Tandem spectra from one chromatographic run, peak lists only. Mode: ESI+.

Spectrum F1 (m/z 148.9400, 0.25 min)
#m/z (Th)	Rel. Int.
62.9822	3
80.9481	100
84.0445	10
88.0759	3
89.9401	4
90.9034	5
97.0077	3
102.0552	4
107.9505	9
122.0196	3
125.9612	10
130.9665	12

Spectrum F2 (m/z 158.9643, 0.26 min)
#m/z (Th)	Rel. Int.
55.9349	24
72.9374	7
90.9479	9
90.9767	100
97.0077	28
106.9920	29
113.9638	29
125.0026	72
125.9610	8
128.9508	24
131.9744	14
135.9454	13
146.9615	17
153.9559	9

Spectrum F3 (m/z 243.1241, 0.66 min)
#m/z (Th)	Rel. Int.
56.9779	2
74.9312	10
184.8316	4
202.8418	4
220.8521	16
238.8630	20
239.8080	2
243.1240	100

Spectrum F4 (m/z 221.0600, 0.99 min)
#m/z (Th)	Rel. Int.
60.0012	2
86.0053	2
108.0683	4
164.1213	2
174.0928	3
185.0823	14
186.0900	36
202.0863	3
221.0587	100

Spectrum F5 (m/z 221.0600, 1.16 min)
#m/z (Th)	Rel. Int.
59.0786	1
74.9312	1
81.8696	1
91.0540	1
107.0603	1
108.0682	2
135.0439	1
178.1228	1
185.0822	10
186.0903	40
187.0935	2
221.0592	100

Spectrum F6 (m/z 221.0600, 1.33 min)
#m/z (Th)	Rel. Int.
62.0915	1
108.0682	1
119.0494	2
151.8106	1
185.0819	13
186.0901	44
221.0591	100

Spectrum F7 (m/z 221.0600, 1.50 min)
#m/z (Th)	Rel. Int.
58.0657	2
77.8808	2
108.0683	3
156.9090	3
161.0599	4
167.0735	3
185.0821	16
186.0902	41
221.0593	100

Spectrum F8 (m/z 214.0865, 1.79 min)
#m/z (Th)	Rel. Int.
84.9600	4
88.0758	1
90.9035	2
94.0145	1
95.0495	1
131.9300	14
132.8896	7
149.9406	38
150.9006	5
167.9512	2
168.9117	1
172.9566	2
186.0553	2
214.0866	100

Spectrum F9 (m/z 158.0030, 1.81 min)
#m/z (Th)	Rel. Int.
55.9349	25
74.9312	51
76.9282	23
78.9972	7
90.9478	5
97.0077	36
106.9921	41
125.0027	100
125.9612	8
128.9509	28
133.9681	5
135.9456	14
146.9615	20
153.9561	10

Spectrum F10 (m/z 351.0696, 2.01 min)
#m/z (Th)	Rel. Int.
80.9481	17
88.9680	4
173.0947	50
205.0844	45
228.7765	4
306.7121	4
337.8777	5
351.0700	100

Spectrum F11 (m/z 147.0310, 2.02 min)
#m/z (Th)	Rel. Int.
69.0336	10
76.9283	4
84.9598	5
86.9561	4
88.9527	23
97.0075	14
104.0457	10
122.0193	15
123.0229	5
123.9644	16
124.0150	100
130.0082	4
142.0256	12
147.0314	4

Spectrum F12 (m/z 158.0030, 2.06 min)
#m/z (Th)	Rel. Int.
55.9349	21
74.9312	49
76.9282	24
78.9972	7
90.9478	5
97.0077	40
106.9920	40
125.0026	100
125.9610	5
128.9508	23
133.9679	5
135.9454	12
146.9615	14
153.9561	8

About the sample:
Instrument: Q Exactive
Study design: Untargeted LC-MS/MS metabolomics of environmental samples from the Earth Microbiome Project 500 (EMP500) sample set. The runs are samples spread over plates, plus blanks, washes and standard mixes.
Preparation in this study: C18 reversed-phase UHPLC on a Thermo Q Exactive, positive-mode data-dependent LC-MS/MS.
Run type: standard
Method: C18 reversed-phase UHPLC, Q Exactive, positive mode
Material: standard mix
Project: EMP 500 Metabolomics
Accession: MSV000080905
